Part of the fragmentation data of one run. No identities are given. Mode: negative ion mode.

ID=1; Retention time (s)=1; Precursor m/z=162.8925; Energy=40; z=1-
• 91.0174 1
• 92.9943 2
• 116.9194 2
• 118.9909 1
• 119.0492 1
• 135.0437 1
• 142.9915 2
• 145.8896 3
• 162.8925 100

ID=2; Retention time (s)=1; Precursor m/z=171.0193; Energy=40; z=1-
• 61.9868 4
• 82.9922 2
• 92.9942 7
• 104.9945 7
• 120.9892 3
• 125.8909 5
• 130.9941 3
• 142.9910 4
• 151.0000 2
• 171.0191 100

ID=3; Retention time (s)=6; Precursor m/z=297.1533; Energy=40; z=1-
• 62.0376 2
• 68.9940 3
• 79.9556 2
• 94.9698 2
• 99.9245 2
• 108.0229 2
• 120.0082 2
• 183.0113 55
• 184.0178 3
• 197.0269 8
• 203.9794 2
• 216.0095 4
• 228.9887 3
• 253.0919 2
• 256.9847 2
• 297.1528 100

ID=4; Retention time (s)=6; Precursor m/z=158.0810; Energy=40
• 58.0283 20
• 98.0598 4
• 99.9244 4
• 114.0910 5
• 115.9194 100
• 116.0704 24
• 116.9272 4
• 140.0703 6
• 141.8892 5
• 158.0812 10

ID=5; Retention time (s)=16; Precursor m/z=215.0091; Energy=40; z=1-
• 144.0079 15
• 171.0188 3
• 172.0032 1
• 182.8593 4
• 197.8555 1
• 215.0095 100

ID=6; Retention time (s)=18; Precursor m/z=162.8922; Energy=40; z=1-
• 70.0004 1
• 91.0178 1
• 92.9943 4
• 116.9193 3
• 118.9916 2
• 119.0128 1
• 119.0496 1
• 135.0441 1
• 142.9240 1
• 142.9919 2
• 145.8895 7
• 152.9479 1
• 162.8926 100

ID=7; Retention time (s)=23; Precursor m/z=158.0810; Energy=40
• 58.0283 26
• 98.0596 4
• 99.9245 5
• 100.9320 2
• 114.0911 7
• 115.9194 100
• 116.0703 29
• 116.9274 4
• 140.0710 7
• 141.8892 7
• 142.8904 3
• 158.0813 15

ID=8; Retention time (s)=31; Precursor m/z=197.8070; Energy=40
• 160.8412 37
• 162.8381 100
• 197.8073 49

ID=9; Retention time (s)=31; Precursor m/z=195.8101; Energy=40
• 160.8412 100
• 195.8104 36

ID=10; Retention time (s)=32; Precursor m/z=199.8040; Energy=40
• 162.8383 100
• 164.8352 94
• 199.8045 76

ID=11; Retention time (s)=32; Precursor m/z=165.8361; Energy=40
• 151.0628 1
• 165.8364 100

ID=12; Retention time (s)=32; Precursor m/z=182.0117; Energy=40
• 79.9558 32
• 106.9795 4
• 124.0061 34
• 138.0187 2
• 149.9856 100
• 182.0120 39

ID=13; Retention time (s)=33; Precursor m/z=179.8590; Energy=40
• 67.0281 38
• 70.0220 45
• 70.9920 47
• 112.0502 100
• 135.0549 59
• 178.0520 46
• 179.8580 60

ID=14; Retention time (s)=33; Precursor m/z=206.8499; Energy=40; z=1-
• 68.9942 2
• 79.9557 3
• 103.0003 3
• 138.9995 6
• 143.0491 5
• 164.8946 100
• 166.9927 2
• 186.9998 3

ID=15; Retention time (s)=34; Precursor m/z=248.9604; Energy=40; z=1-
• 112.9843 100

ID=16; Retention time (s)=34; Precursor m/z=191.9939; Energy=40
• 79.9558 17
• 124.0061 100
• 148.8995 3
• 164.8941 3

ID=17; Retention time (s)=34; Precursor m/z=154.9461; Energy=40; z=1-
• 83.0482 2
• 98.0109 2
• 122.8937 2
• 129.9233 1
• 154.9464 100

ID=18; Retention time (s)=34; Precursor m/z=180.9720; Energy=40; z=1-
• 68.9941 2
• 79.0174 3
• 80.9638 3
• 84.9892 3
• 112.9843 100
• 120.9760 2
• 125.0229 5
• 135.0073 7
• 138.9867 2
• 153.0186 3
• 163.8867 9
• 164.8950 4

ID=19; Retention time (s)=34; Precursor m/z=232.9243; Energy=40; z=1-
• 58.9930 11
• 87.0052 4
• 102.0039 12
• 102.9998 6
• 130.0163 3
• 131.0124 94
• 143.0126 6
• 149.0229 5
• 159.0075 66
• 160.8912 2
• 187.0026 100
• 189.0187 4
• 212.9978 2
• 214.9138 38
• 232.9248 20

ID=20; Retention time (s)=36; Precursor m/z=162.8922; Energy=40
• 58.9931 8
• 92.9943 1
• 116.9196 1
• 131.0124 4
• 145.8895 6
• 162.8925 100

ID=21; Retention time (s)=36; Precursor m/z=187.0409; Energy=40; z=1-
• 71.0123 3
• 99.9244 4
• 101.9230 2
• 115.0195 56
• 125.0959 13
• 126.9288 4
• 131.0121 3
• 141.8893 2
• 142.8971 97
• 142.9218 4
• 143.8978 32
• 143.9318 3
• 158.8921 100
• 158.9187 6
• 159.8929 32
• 187.0411 59

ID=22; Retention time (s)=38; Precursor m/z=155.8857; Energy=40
• 58.0283 2
• 59.0122 1
• 84.0441 1
• 99.9877 1
• 127.9826 1
• 139.8909 9
• 151.0079 1
• 155.8860 100

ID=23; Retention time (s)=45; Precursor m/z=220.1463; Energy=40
• 61.9866 1
• 68.8841 1
• 99.9245 1
• 127.8881 1
• 143.8978 6
• 144.8967 2
• 148.0519 11
• 158.8851 4
• 159.8934 8
• 160.8916 3
• 173.8812 1
• 177.1275 1
• 187.8876 2
• 188.8868 1
• 190.0988 1
• 204.1153 1
• 205.1229 28
• 215.8464 1
• 220.1467 100

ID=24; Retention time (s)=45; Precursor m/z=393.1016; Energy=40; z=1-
• 99.9243 100
• 115.9193 11
• 116.9272 28
• 142.9429 2
• 171.9460 21
• 320.0735 4
• 393.1028 45

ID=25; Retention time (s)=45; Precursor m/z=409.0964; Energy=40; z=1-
• 99.9244 95
• 100.9322 3
• 115.9193 100
• 116.9272 29
• 156.9587 7
• 170.9384 3
• 188.9490 3
• 221.1543 3
• 229.1598 9
• 231.1756 93
• 257.1548 17
• 306.0789 4
• 315.1067 10
• 347.0982 5
• 359.0967 33
• 363.1517 2
• 374.0836 6
• 377.1078 45
• 391.0880 5
• 409.0975 40

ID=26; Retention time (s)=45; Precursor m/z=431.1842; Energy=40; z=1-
• 50.7797 82
• 70.0616 81
• 70.6731 92
• 73.4537 81
• 76.7088 81
• 91.8505 74
• 158.4725 100
• 312.0568 88

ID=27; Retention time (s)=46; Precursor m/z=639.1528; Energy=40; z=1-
• 78.9575 78
• 100.8796 24
• 104.8937 21
• 115.9187 18
• 134.9884 21
• 340.4128 25
• 525.1031 25
• 611.3055 25
• 623.0611 19
• 639.1551 100

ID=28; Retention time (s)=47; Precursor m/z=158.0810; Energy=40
• 58.0283 15
• 98.0595 3
• 99.9241 3
• 102.9873 23
• 114.0911 6
• 115.9194 100
• 116.0704 19
• 116.9272 5
• 130.9824 25
• 140.0706 4
• 141.8892 6
• 158.0816 8

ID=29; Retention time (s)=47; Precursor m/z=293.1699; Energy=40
• 71.0123 7
• 177.0911 5
• 192.1147 7
• 205.1230 8
• 218.0948 2
• 220.1466 53
• 221.1545 100
• 236.1056 75

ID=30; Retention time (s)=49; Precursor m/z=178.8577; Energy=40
• 71.0678 1
• 90.9966 5
• 92.9948 3
• 102.9277 2
• 114.0721 1
• 116.9197 4
• 121.0281 1
• 130.9914 2
• 134.8734 2
• 134.9867 9
• 161.8847 34
• 162.8925 19
• 178.8577 100

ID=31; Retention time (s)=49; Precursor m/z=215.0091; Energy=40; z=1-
• 99.9241 1
• 109.8887 1
• 114.9324 1
• 116.9942 1
• 123.9889 1
• 128.9949 1
• 144.0080 14
• 145.8902 1
• 147.8913 1
• 166.9924 1
• 171.0191 3
• 172.0031 1
• 177.8795 1
• 179.8814 1
• 182.8589 24
• 194.9871 1
• 197.8556 1
• 215.0096 100

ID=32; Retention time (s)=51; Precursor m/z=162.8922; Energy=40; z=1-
• 91.0176 1
• 92.9942 5
• 94.9922 1
• 116.9194 2
• 116.9271 2
• 118.9228 4
• 118.9909 1
• 119.0490 1
• 142.9239 2
• 142.9915 2
• 145.8894 6
• 162.8925 100

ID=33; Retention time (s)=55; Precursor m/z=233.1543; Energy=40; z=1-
• 116.9939 3
• 121.0638 1
• 144.9895 1
• 158.8917 4
• 159.8932 1
• 164.9964 1
• 192.9912 1
• 200.9387 1
• 212.9975 3
• 233.1548 100

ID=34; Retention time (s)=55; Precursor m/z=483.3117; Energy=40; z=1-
• 152.9936 6
• 184.0091 5
• 188.9947 6
• 220.0317 5
• 338.9926 5
• 483.3113 100

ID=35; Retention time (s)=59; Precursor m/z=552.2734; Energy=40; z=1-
• 59.0122 9
• 78.9575 50
• 140.0108 21
• 152.9963 3
• 196.0379 9
• 224.0701 8
• 229.1972 4
• 242.0446 17
• 242.0810 6
• 283.2433 39
• 327.2333 100

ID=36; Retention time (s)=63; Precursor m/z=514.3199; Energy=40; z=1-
• 78.9573 4
• 104.0894 3
• 150.1597 4
• 152.9950 8
• 158.0270 5
• 239.8719 4
• 281.2486 100
• 399.9737 4
• 421.3759 4
• 514.3195 16

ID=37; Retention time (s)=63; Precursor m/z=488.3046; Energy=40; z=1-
• 78.9576 20
• 141.1007 4
• 152.9951 10
• 158.0265 9
• 255.2331 100
• 290.7630 5
• 339.2000 7
• 488.3056 42

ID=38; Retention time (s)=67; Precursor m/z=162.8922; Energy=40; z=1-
• 91.0175 1
• 92.9943 6
• 116.9195 3
• 116.9268 1
• 118.9228 4
• 118.9914 1
• 119.0491 1
• 135.0436 1
• 142.9236 3
• 142.9910 3
• 145.8898 6
• 162.8925 100

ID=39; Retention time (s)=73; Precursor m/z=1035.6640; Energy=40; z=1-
• 78.9575 17
• 152.9948 4
• 168.0424 3
• 224.0695 8
• 255.2332 97
• 480.3094 100
• 540.3304 6

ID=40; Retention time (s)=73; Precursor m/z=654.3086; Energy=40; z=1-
• 115.9194 100
• 116.9272 3
• 130.9822 5
• 158.9747 29

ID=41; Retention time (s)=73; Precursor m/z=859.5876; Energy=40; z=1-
• 99.9244 3
• 115.9194 100
• 116.9271 4
• 158.9746 22

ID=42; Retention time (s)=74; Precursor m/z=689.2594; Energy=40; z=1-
• 51.0098 17
• 53.0071 16
• 69.9543 30
• 78.9575 39
• 90.9220 26
• 90.9321 100
• 91.9298 60
• 146.9220 25
• 147.9206 21
• 149.9357 71
• 192.9286 18
• 193.9263 39
• 204.9999 17
• 250.9054 17
• 270.0417 17
• 338.2659 20
• 583.2316 21

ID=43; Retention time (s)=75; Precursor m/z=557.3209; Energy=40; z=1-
• 61.2890 4
• 61.9869 100
• 70.5261 4
• 134.1942 4
• 193.4466 4
• 293.8433 4

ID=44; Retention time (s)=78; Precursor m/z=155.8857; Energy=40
• 58.0282 3
• 79.9777 1
• 84.0439 4
• 139.8909 9
• 155.8860 100

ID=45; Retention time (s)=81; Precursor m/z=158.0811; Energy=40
• 58.0283 19
• 98.0596 4
• 99.9240 4
• 100.9321 2
• 114.0910 8
• 115.9194 100
• 116.0704 24
• 116.9271 3
• 130.9822 3
• 140.0705 8
• 141.8891 6
• 158.0813 12

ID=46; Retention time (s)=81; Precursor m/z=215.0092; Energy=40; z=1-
• 114.9330 1
• 116.9272 1
• 116.9944 1
• 128.9940 1
• 144.0079 13
• 166.9915 2
• 171.0188 3
• 172.0039 1
• 182.8590 20
• 194.9867 2
• 195.0061 1
• 197.8556 3
• 215.0097 100

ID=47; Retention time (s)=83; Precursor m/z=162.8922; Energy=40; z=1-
• 91.0174 1
• 92.9943 6
• 116.9196 4
• 116.9273 1
• 118.9230 3
• 118.9914 1
• 142.9242 2
• 142.9921 3
• 145.8895 6
• 162.8925 100

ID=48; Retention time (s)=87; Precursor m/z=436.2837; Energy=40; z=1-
• 78.9575 100
• 121.9997 4
• 140.0106 22
• 152.9945 3
• 196.0375 27
• 237.2221 3
• 239.2381 27
• 375.2306 4
• 436.2835 94

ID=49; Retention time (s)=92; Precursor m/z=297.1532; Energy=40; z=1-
• 78.8784 2
• 79.9554 1
• 94.9934 2
• 112.9838 2
• 183.0113 52
• 184.0189 2
• 197.0267 4
• 199.8502 3
• 216.0091 3
• 216.9920 3
• 228.9896 3
• 256.9844 4
• 276.9898 2
• 297.1527 100

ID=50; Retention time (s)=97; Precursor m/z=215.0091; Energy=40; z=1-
• 56.0468 1
• 61.9711 1
• 116.9268 1
• 116.9941 1
• 128.9947 2
• 144.0079 13
• 166.9921 1
• 171.0191 2
• 172.0031 2
• 173.0709 1
• 179.8819 1
• 182.8592 20
• 194.9872 2
• 195.0056 1
• 197.8570 4
• 215.0096 100

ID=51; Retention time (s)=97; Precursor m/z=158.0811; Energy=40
• 58.0283 21
• 98.0596 5
• 99.9245 4
• 100.9320 2
• 114.0909 7
• 115.9194 100
• 116.0703 27
• 116.9272 3
• 140.0703 6
• 141.8892 6
• 158.0817 10

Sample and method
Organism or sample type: Mus musculus
Mass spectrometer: Thermo Q Exactive Plus Orbitrap
Run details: time: 8 weeks post-surgery; treatment: transverse aortic constriction; genotype: hepatocyte-specific Fgf21 knockout (Alb-Cre); method: negative ion mode, reversed phase C18; material: heart; sample source: Heart
Project: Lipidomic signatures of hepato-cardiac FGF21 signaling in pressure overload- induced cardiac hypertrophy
